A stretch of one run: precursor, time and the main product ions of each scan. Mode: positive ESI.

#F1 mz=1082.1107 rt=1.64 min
107.968: 17
117.075: 11
143.077: 9
144.081: 98
145.083: 9
156.068: 18
161.108: 100
162.119: 19
922.005: 12
967.213: 5
1001.081: 11

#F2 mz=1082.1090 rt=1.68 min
117.064: 8
127.055: 9
144.080: 100
145.084: 36
157.069: 7
161.107: 48
789.869: 15
861.185: 8
923.054: 6
1056.968: 4
1078.747: 8

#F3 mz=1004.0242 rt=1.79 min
413.888: 11
823.419: 9
842.684: 9
855.668: 7
864.581: 9
893.908: 10
926.521: 4
936.617: 13
943.995: 100
944.955: 8
945.010: 12
945.493: 11
946.001: 7
947.030: 8

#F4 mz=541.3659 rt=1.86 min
118.975: 13
136.061: 16
158.965: 13
228.166: 21
251.193: 16
280.162: 15
298.903: 14
305.094: 16
317.814: 18
327.890: 29
339.241: 13
340.250: 19
349.865: 13
361.235: 14
368.847: 14
374.341: 11
395.488: 17
410.381: 19
429.932: 10
439.997: 18
442.899: 18
451.365: 20
482.299: 12
483.309: 11
498.503: 20
503.823: 20
524.344: 19
541.364: 100

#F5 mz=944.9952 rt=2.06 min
107.962: 31
293.137: 30
663.954: 47
685.875: 19
739.775: 24
751.988: 11
775.649: 18
804.726: 18
829.667: 33
861.126: 31
863.850: 20
898.573: 35
942.546: 16
944.996: 100

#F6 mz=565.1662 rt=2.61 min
98.985: 14
134.038: 15
136.061: 100
137.060: 22
138.063: 6
216.082: 15
235.098: 10
332.073: 42
333.115: 11
360.826: 13
365.145: 8
387.989: 13
394.279: 11
418.793: 8
420.840: 5
428.859: 11
468.802: 10
486.227: 6
525.333: 19
528.146: 10

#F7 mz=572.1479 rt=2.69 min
135.026: 12
136.064: 9
152.056: 100
153.042: 8
153.062: 12
203.094: 8
240.096: 6
313.155: 11
319.149: 4
324.153: 8
327.177: 6
381.875: 11
399.914: 14
401.384: 11
408.871: 6
410.236: 8
417.357: 12
423.977: 7
425.918: 8
453.969: 13
454.448: 5
468.940: 12
479.009: 5
479.741: 9
483.182: 8
521.899: 9
537.268: 7
551.752: 10

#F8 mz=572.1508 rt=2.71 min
135.035: 9
136.061: 7
137.054: 7
145.014: 8
152.056: 100
153.038: 8
153.061: 13
154.070: 9
174.038: 8
207.084: 8
223.069: 5
225.080: 12
228.157: 7
305.121: 6
323.048: 7
328.009: 7
335.706: 9
343.200: 6
353.189: 6
358.675: 7
358.867: 7
370.201: 6
375.196: 5
405.373: 7
420.399: 9
433.140: 6
463.928: 6
479.144: 7

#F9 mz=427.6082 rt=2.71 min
112.049: 64
117.097: 12
119.032: 11
136.062: 100
137.063: 28
147.118: 12
150.048: 12
161.055: 13
169.096: 11
192.081: 15
197.092: 12
202.125: 14
216.084: 31
217.092: 23
238.077: 11
292.061: 11
313.916: 15
329.109: 12
332.077: 17
350.308: 12
358.916: 16
360.146: 12
368.144: 13
404.212: 12
406.211: 13
409.176: 13
413.095: 17
419.249: 15

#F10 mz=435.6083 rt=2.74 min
99.088: 19
112.050: 33
129.100: 14
134.031: 24
135.033: 20
136.061: 100
143.122: 19
152.056: 97
153.047: 13
159.081: 14
191.081: 15
192.075: 14
202.071: 24
216.087: 39
218.077: 14
231.100: 17
232.072: 18
232.103: 13
257.113: 13
257.202: 14
326.079: 35
331.044: 18
332.085: 18
343.108: 13
347.401: 17
412.092: 14
412.876: 18
424.970: 17

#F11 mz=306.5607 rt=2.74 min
101.952: 14
112.051: 31
119.034: 17
119.084: 16
127.050: 43
129.101: 15
136.061: 100
136.926: 17
137.063: 18
143.119: 18
147.046: 16
148.988: 14
152.055: 27
161.085: 16
201.082: 17
203.003: 14
206.163: 15
224.126: 19
232.093: 15
234.970: 15
247.971: 61
252.983: 23
262.899: 15
265.982: 72
270.157: 18
279.922: 18
298.962: 15
299.996: 15

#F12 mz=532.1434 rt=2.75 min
94.038: 9
96.028: 8
104.105: 11
111.865: 7
112.050: 100
113.053: 7
129.098: 8
132.080: 7
187.143: 8
188.106: 7
252.997: 6
256.124: 7
272.054: 8
296.092: 8
300.933: 7
331.127: 9
340.015: 10
363.076: 7
369.352: 7
380.907: 6
393.934: 8
395.465: 8
397.994: 7
411.184: 10
415.270: 8
418.012: 10
426.066: 8
435.172: 7

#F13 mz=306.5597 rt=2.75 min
118.089: 25
124.083: 21
125.109: 24
129.103: 27
130.029: 23
130.063: 21
131.066: 22
136.062: 100
137.061: 23
145.016: 23
152.052: 29
159.093: 27
161.052: 25
161.090: 24
172.106: 27
188.074: 43
208.084: 25
212.120: 26
228.055: 22
247.975: 79
265.986: 40
278.081: 22
283.996: 31
285.000: 24
286.170: 23
293.120: 24
299.006: 26
302.915: 24

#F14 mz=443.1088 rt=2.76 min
112.054: 23
112.086: 15
127.046: 16
129.100: 14
136.061: 100
152.056: 96
161.052: 13
213.124: 14
216.088: 37
225.082: 16
251.013: 13
251.158: 16
255.778: 16
269.849: 16
293.144: 21
306.078: 21
316.899: 16
319.149: 13
330.168: 13
345.051: 28
352.181: 13
362.985: 18
382.031: 14
403.884: 21
407.873: 16
423.678: 15
425.967: 14
431.241: 13

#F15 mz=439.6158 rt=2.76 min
100.087: 19
129.108: 21
136.061: 100
137.059: 22
147.072: 18
150.074: 21
152.054: 59
153.055: 16
216.083: 38
216.113: 16
235.123: 24
243.164: 20
251.105: 17
281.206: 18
284.157: 17
306.866: 17
310.158: 18
314.149: 19
316.981: 19
327.199: 19
344.226: 19
366.371: 19
376.380: 20
376.859: 19
384.700: 22
390.735: 24
394.082: 18
437.920: 21

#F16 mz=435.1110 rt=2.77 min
116.071: 4
127.050: 5
129.098: 5
136.061: 100
137.063: 11
161.057: 5
161.128: 4
216.087: 11
225.122: 4
285.158: 4
305.125: 4
319.134: 5
321.111: 5
332.072: 6
342.191: 5
410.063: 4
429.734: 4

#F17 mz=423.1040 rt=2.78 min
112.050: 100
113.055: 18
119.036: 29
129.104: 28
136.060: 85
137.062: 16
139.098: 17
143.117: 17
148.063: 18
161.050: 28
162.059: 17
201.110: 17
216.086: 63
217.087: 20
226.162: 19
228.148: 16
258.087: 20
266.103: 16
272.110: 17
282.181: 20
285.188: 19
304.861: 17
355.167: 18
365.723: 18
376.216: 20
391.734: 17
408.718: 16
421.235: 17

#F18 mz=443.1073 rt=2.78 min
110.035: 13
112.050: 24
119.035: 16
119.069: 13
127.050: 20
135.030: 34
136.062: 87
137.064: 14
144.064: 13
152.057: 100
154.061: 15
158.041: 16
186.064: 14
208.119: 14
209.096: 14
216.089: 23
234.099: 21
306.207: 13
319.679: 13
328.000: 15
349.121: 14
360.094: 16
364.241: 17
374.198: 13
381.209: 13
408.022: 19
416.922: 15
425.089: 13

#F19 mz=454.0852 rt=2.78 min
101.071: 23
110.068: 17
136.061: 100
137.064: 18
152.062: 15
187.102: 17
274.129: 20
280.993: 17
287.204: 15
323.179: 19
334.926: 23
350.055: 16
363.990: 18
376.342: 18
379.165: 28
381.926: 17
382.046: 19
386.364: 24
388.896: 16
395.010: 17
401.863: 16
404.212: 22
405.465: 16
409.370: 17
428.093: 17
428.233: 17
432.105: 17
448.006: 19

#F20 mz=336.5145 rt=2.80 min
107.049: 32
112.074: 19
119.049: 37
129.102: 35
136.075: 100
151.099: 20
155.041: 19
169.093: 21
185.143: 31
189.124: 28
194.126: 27
196.139: 19
197.109: 21
198.021: 19
223.093: 18
237.137: 31
251.112: 42
255.143: 25
269.125: 55
271.923: 23
276.050: 20
282.155: 34
284.140: 27
291.123: 23
296.167: 27
300.170: 20
301.171: 18
304.177: 20

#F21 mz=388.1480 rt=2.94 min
101.109: 18
116.067: 13
123.092: 15
129.100: 19
137.059: 16
153.116: 15
165.065: 14
165.137: 16
166.056: 22
183.147: 17
184.111: 16
205.058: 17
238.078: 17
241.132: 15
260.154: 14
266.084: 15
268.116: 16
271.106: 28
271.133: 16
271.188: 15
275.102: 14
277.120: 15
285.087: 13
301.135: 17
307.019: 16
327.181: 15
330.918: 15
388.146: 100

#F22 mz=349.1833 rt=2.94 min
110.068: 15
127.085: 12
129.100: 17
133.913: 16
141.046: 13
141.063: 12
144.104: 13
148.061: 12
162.102: 19
164.069: 15
175.085: 13
207.092: 18
210.076: 14
211.162: 19
214.049: 12
218.013: 13
219.104: 12
231.933: 19
232.124: 13
238.959: 14
248.143: 15
250.052: 12
255.100: 13
257.076: 17
287.151: 12
297.683: 16
328.861: 13
349.183: 100

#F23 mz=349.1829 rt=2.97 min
113.098: 12
118.070: 10
127.033: 10
131.046: 13
132.969: 10
136.073: 13
139.996: 10
142.102: 11
147.111: 10
157.044: 12
175.064: 11
183.109: 10
183.149: 12
186.118: 11
186.991: 12
190.972: 13
197.120: 11
209.082: 11
221.082: 10
233.074: 11
243.084: 10
246.109: 12
259.105: 13
260.041: 11
266.126: 10
279.098: 11
332.175: 11
349.182: 100

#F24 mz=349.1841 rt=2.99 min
110.071: 20
119.082: 13
120.080: 12
129.100: 11
130.089: 24
136.075: 10
147.072: 12
159.078: 13
162.085: 14
166.105: 9
168.073: 9
170.094: 9
179.961: 12
182.125: 9
199.084: 10
201.865: 9
223.075: 9
223.962: 10
224.042: 9
232.036: 11
255.157: 9
257.174: 9
271.159: 11
294.068: 11
309.223: 16
328.067: 13
331.207: 10
349.184: 100

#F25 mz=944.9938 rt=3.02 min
127.035: 29
165.091: 68
190.051: 76
247.103: 81
749.887: 37
759.082: 31
808.745: 60
824.349: 63
854.899: 100
854.981: 93
893.122: 63
944.999: 78

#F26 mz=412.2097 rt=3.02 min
95.088: 18
110.073: 19
126.110: 22
130.047: 18
134.088: 26
136.061: 17
167.083: 24
184.072: 100
190.048: 19
191.054: 20
197.098: 23
204.136: 22
223.149: 20
254.145: 21
272.915: 21
277.093: 18
278.144: 21
288.879: 19
304.066: 20
314.198: 23
323.108: 19
330.107: 22
339.153: 21
351.143: 19
352.861: 30
355.798: 25
357.177: 17
395.117: 18

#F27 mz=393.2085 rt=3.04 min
110.066: 11
115.090: 8
120.063: 8
131.125: 7
140.058: 9
141.046: 7
143.115: 8
161.045: 7
177.031: 8
181.108: 8
191.142: 9
198.896: 8
211.014: 7
213.142: 8
231.103: 11
240.904: 8
250.761: 9
283.142: 8
288.931: 8
294.942: 9
296.181: 7
349.839: 7
370.301: 7
374.179: 7
378.155: 8
379.146: 8
391.148: 7
393.211: 100

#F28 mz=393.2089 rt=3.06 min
103.056: 10
105.066: 12
120.080: 31
121.084: 14
129.096: 9
132.105: 10
136.076: 9
139.087: 12
159.091: 9
169.132: 10
170.076: 13
181.103: 11
212.094: 9
223.051: 13
224.142: 12
226.120: 10
227.052: 16
230.070: 10
234.136: 9
238.151: 14
267.895: 10
270.962: 9
286.120: 11
289.086: 9
293.918: 14
323.165: 10
373.218: 9
393.208: 100

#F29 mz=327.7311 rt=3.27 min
100.076: 20
101.944: 17
107.085: 17
109.100: 15
112.080: 17
143.119: 100
144.103: 31
155.067: 19
161.129: 42
175.122: 15
179.078: 16
181.081: 15
195.077: 16
199.019: 16
199.178: 20
239.101: 19
240.164: 20
241.090: 16
242.920: 15
251.095: 19
258.183: 76
262.929: 16
265.921: 16
269.134: 27
270.190: 18
276.156: 16
281.938: 19
300.088: 19

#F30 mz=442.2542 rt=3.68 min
95.086: 19
107.968: 16
111.006: 21
115.075: 15
119.082: 16
123.120: 24
125.004: 21
149.130: 17
153.052: 15
157.044: 17
179.073: 19
181.086: 17
184.074: 100
185.072: 17
197.078: 20
201.161: 15
208.168: 16
238.178: 17
257.173: 54
260.193: 16
269.212: 19
272.901: 19
282.144: 17
301.002: 18
306.134: 14
354.976: 15
378.081: 17
439.195: 18

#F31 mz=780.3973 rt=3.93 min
120.081: 16
121.023: 15
130.061: 17
159.089: 25
161.121: 18
199.132: 20
219.137: 13
242.179: 18
275.215: 14
300.154: 18
304.955: 18
406.151: 13
406.364: 14
407.135: 15
489.186: 16
507.180: 30
512.185: 16
529.942: 13
549.839: 16
582.140: 16
602.268: 21
656.785: 15
716.784: 16
717.216: 15
754.676: 18
762.800: 17
776.991: 15
780.394: 100

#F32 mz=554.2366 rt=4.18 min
106.049: 7
115.085: 7
120.079: 6
137.060: 15
163.107: 7
177.163: 7
184.071: 7
193.117: 13
194.122: 7
213.168: 6
231.172: 24
249.181: 25
277.179: 100
278.180: 15
295.183: 6
297.165: 6
351.218: 50
352.224: 21
353.231: 7
364.210: 12
369.220: 15
370.234: 9
370.868: 7
371.248: 6
395.865: 7
425.405: 7
447.973: 6
475.188: 7

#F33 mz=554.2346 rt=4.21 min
120.081: 9
137.060: 18
163.110: 9
166.059: 11
179.105: 10
193.095: 11
205.187: 10
207.081: 11
213.156: 11
214.172: 13
232.182: 10
242.046: 14
249.182: 25
277.179: 100
279.793: 12
308.997: 10
339.077: 10
351.223: 23
352.219: 12
369.219: 9
379.131: 12
402.897: 10
441.443: 11
445.811: 11
477.187: 15
502.190: 10
534.252: 11
551.272: 11

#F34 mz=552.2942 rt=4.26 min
98.986: 9
162.090: 8
168.070: 8
183.106: 7
184.073: 100
185.065: 7
195.086: 7
224.102: 11
255.075: 7
277.113: 9
277.181: 11
279.124: 9
282.141: 7
287.053: 7
316.146: 7
336.144: 7
339.143: 8
351.218: 8
370.439: 7
376.852: 7
424.269: 7
430.857: 7
453.178: 8
465.195: 7
477.208: 8
477.843: 9
480.893: 10
552.293: 8

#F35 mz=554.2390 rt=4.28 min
104.050: 14
106.047: 13
137.059: 13
177.111: 14
184.071: 79
193.115: 12
196.029: 15
203.179: 15
231.918: 19
246.103: 21
249.084: 12
249.184: 16
265.104: 14
274.107: 14
277.180: 100
329.063: 18
334.901: 14
336.816: 15
351.217: 53
352.211: 12
354.216: 13
383.199: 13
404.029: 13
429.966: 15
431.176: 12
456.220: 14
481.247: 13
528.321: 15

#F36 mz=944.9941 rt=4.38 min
107.966: 61
143.115: 65
153.045: 71
243.146: 84
289.131: 36
333.177: 55
347.142: 63
347.231: 56
381.246: 74
426.251: 42
481.182: 74
491.230: 65
497.336: 85
544.211: 61
633.704: 47
663.893: 68
670.432: 42
683.293: 53
706.792: 66
722.347: 85
735.721: 50
739.727: 81
757.477: 39
773.052: 73
811.284: 71
820.054: 100
882.941: 69
941.751: 27

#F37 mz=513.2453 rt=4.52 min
120.082: 100
123.043: 16
129.100: 17
132.079: 15
135.005: 21
139.077: 14
153.126: 17
159.093: 25
184.080: 12
202.085: 67
203.087: 14
213.159: 14
219.114: 53
266.071: 13
271.084: 15
312.096: 12
312.884: 14
320.221: 13
326.156: 13
338.220: 15
366.196: 13
370.926: 13
375.128: 13
380.888: 12
408.835: 15
455.001: 15
467.111: 13
511.239: 12

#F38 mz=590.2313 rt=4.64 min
126.106: 17
137.059: 18
179.001: 17
195.119: 19
200.065: 17
202.069: 17
207.999: 16
209.001: 15
228.178: 15
234.145: 17
239.169: 14
255.072: 19
277.175: 32
306.859: 17
325.158: 16
367.214: 20
373.202: 29
381.055: 16
383.240: 26
405.225: 100
406.229: 31
423.238: 17
475.163: 16
479.049: 15
503.195: 26
515.410: 20
537.186: 15
590.237: 30

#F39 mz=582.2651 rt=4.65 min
165.093: 14
193.117: 15
222.158: 14
259.211: 15
269.151: 17
277.218: 33
281.206: 14
305.208: 100
306.209: 14
308.157: 17
334.920: 14
348.133: 13
351.173: 18
354.246: 14
370.822: 16
374.757: 14
379.248: 62
381.254: 15
388.057: 14
388.975: 15
393.904: 16
398.262: 14
411.075: 16
411.305: 15
454.704: 15
478.875: 18
479.254: 15
496.786: 14

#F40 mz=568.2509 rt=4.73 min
106.049: 13
124.096: 13
137.059: 40
164.075: 13
184.073: 81
197.112: 12
231.175: 19
235.129: 12
249.187: 21
260.053: 12
261.890: 12
277.179: 100
278.188: 34
296.202: 12
297.151: 12
322.865: 13
323.187: 12
351.219: 59
364.223: 13
380.892: 12
392.858: 12
422.889: 14
432.019: 12
442.087: 13
453.881: 12
506.861: 12
507.193: 12
565.298: 12

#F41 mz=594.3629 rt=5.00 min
203.182: 9
204.042: 11
260.045: 10
289.181: 12
295.230: 11
303.196: 12
376.895: 10
377.236: 18
389.187: 11
391.199: 9
426.235: 11
434.496: 11
437.213: 9
469.864: 12
475.879: 9
498.486: 10
504.123: 10
526.297: 9
534.515: 9
539.851: 9
544.234: 12
549.886: 10
562.239: 8
563.257: 10
579.727: 11
591.281: 11
591.360: 12
594.360: 100

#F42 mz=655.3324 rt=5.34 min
97.027: 53
103.038: 21
105.071: 21
107.087: 35
109.030: 25
119.087: 49
121.101: 35
127.041: 29
129.054: 41
131.087: 35
135.117: 26
143.082: 35
145.051: 61
147.119: 25
157.098: 30
159.114: 66
161.132: 39
163.107: 28
169.103: 25
183.061: 21
187.107: 28
213.169: 26
216.185: 37
239.184: 34
263.170: 21
331.226: 100
332.232: 21
520.664: 24

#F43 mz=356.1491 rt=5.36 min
95.086: 7
105.066: 10
117.072: 9
119.085: 11
131.001: 11
138.024: 10
147.031: 15
156.035: 44
158.997: 23
161.130: 8
170.030: 11
170.999: 9
182.033: 12
185.012: 9
194.097: 15
201.008: 13
207.136: 8
209.045: 12
219.016: 8
228.059: 30
237.065: 15
261.029: 14
275.123: 100
293.056: 19
311.061: 17
313.150: 21
331.159: 8
356.149: 23

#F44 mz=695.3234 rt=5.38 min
151.040: 9
266.142: 10
274.139: 13
329.139: 14
335.189: 13
341.172: 9
347.105: 8
353.070: 8
354.212: 11
371.256: 8
374.283: 9
386.240: 12
400.432: 10
411.826: 9
435.833: 11
436.810: 9
441.238: 11
456.110: 12
463.111: 9
468.260: 10
487.835: 11
522.796: 11
537.818: 13
555.786: 9
585.327: 10
600.192: 11
685.750: 9
695.327: 100

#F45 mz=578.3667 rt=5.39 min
103.072: 7
104.108: 32
105.111: 10
132.101: 41
147.099: 7
160.987: 7
165.052: 7
178.109: 8
184.073: 10
222.146: 8
290.143: 6
318.226: 6
320.880: 9
350.122: 7
357.869: 7
388.229: 8
398.893: 7
403.277: 8
423.171: 6
446.378: 7
459.836: 7
502.806: 7
549.274: 7
560.357: 74
561.353: 40
561.949: 8
562.356: 13
578.368: 100

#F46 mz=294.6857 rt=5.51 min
95.084: 13
109.062: 28
117.960: 14
117.997: 15
121.060: 13
121.098: 15
123.043: 18
123.083: 14
125.001: 29
133.067: 14
133.978: 13
137.096: 13
149.141: 14
161.090: 16
163.115: 24
163.145: 13
179.142: 53
180.149: 31
184.073: 100
184.097: 50
185.074: 31
203.179: 13
222.923: 13
227.100: 12
234.084: 15
248.002: 13
250.997: 18
260.915: 15

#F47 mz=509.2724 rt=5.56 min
92.053: 4
104.107: 4
120.081: 4
156.036: 3
171.110: 4
179.964: 4
203.052: 4
213.162: 4
228.909: 4
240.966: 3
265.108: 4
266.906: 4
287.124: 4
295.144: 3
304.917: 3
324.147: 4
329.952: 5
347.211: 3
353.190: 3
355.881: 3
375.039: 5
429.264: 4
439.301: 4
449.807: 4
453.156: 3
465.384: 3
498.793: 3
509.271: 100

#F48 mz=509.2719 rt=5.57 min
99.043: 11
104.107: 9
135.005: 8
145.074: 8
167.107: 8
178.996: 10
183.001: 8
197.070: 10
203.074: 8
279.154: 9
284.040: 9
293.175: 8
295.151: 9
335.058: 8
362.868: 8
364.940: 10
371.839: 11
378.333: 10
379.034: 9
382.868: 11
383.211: 10
397.261: 10
401.927: 9
404.794: 10
408.352: 8
465.113: 8
507.341: 8
509.272: 100

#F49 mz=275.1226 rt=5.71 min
96.014: 9
98.972: 29
99.987: 28
105.070: 33
112.991: 22
117.020: 15
118.025: 17
119.086: 14
120.089: 9
127.017: 9
131.000: 100
140.983: 8
147.029: 18
149.010: 25
155.023: 11
156.037: 46
157.039: 11
158.925: 9
158.996: 18
170.998: 14
191.021: 16
193.034: 9
194.091: 11
194.934: 9
203.023: 10
217.038: 9
227.025: 13
233.033: 13

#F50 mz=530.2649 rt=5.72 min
121.103: 18
131.083: 17
171.021: 13
193.191: 15
197.137: 14
211.208: 44
211.235: 14
212.208: 17
229.218: 24
247.174: 12
247.225: 12
257.194: 15
264.718: 14
275.123: 51
276.123: 13
285.240: 100
286.244: 22
293.045: 13
309.093: 16
371.220: 13
373.163: 13
385.840: 18
438.220: 18
449.734: 15
451.999: 15
476.203: 14
496.514: 13
512.268: 12

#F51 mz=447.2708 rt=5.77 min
91.053: 13
121.101: 9
125.002: 15
153.052: 13
158.963: 11
167.104: 14
195.025: 11
199.109: 9
218.054: 10
232.937: 12
233.217: 9
235.130: 100
236.135: 21
237.143: 16
253.137: 9
271.097: 13
275.128: 11
301.096: 9
307.068: 12
316.846: 11
319.150: 10
359.203: 9
362.189: 10
371.279: 8
379.243: 8
388.217: 10
400.835: 9
445.260: 9

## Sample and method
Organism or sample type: Acropora yongei
Mass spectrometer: maXis
Study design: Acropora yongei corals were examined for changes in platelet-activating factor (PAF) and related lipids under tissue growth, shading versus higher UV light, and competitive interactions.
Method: C18 UPLC, positive ESI, maXis Q-TOF
Material: coral tissue extract
Extract: 70% methanol
Study: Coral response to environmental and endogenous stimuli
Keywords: coral, bleaching, growth, ontogeny
Repository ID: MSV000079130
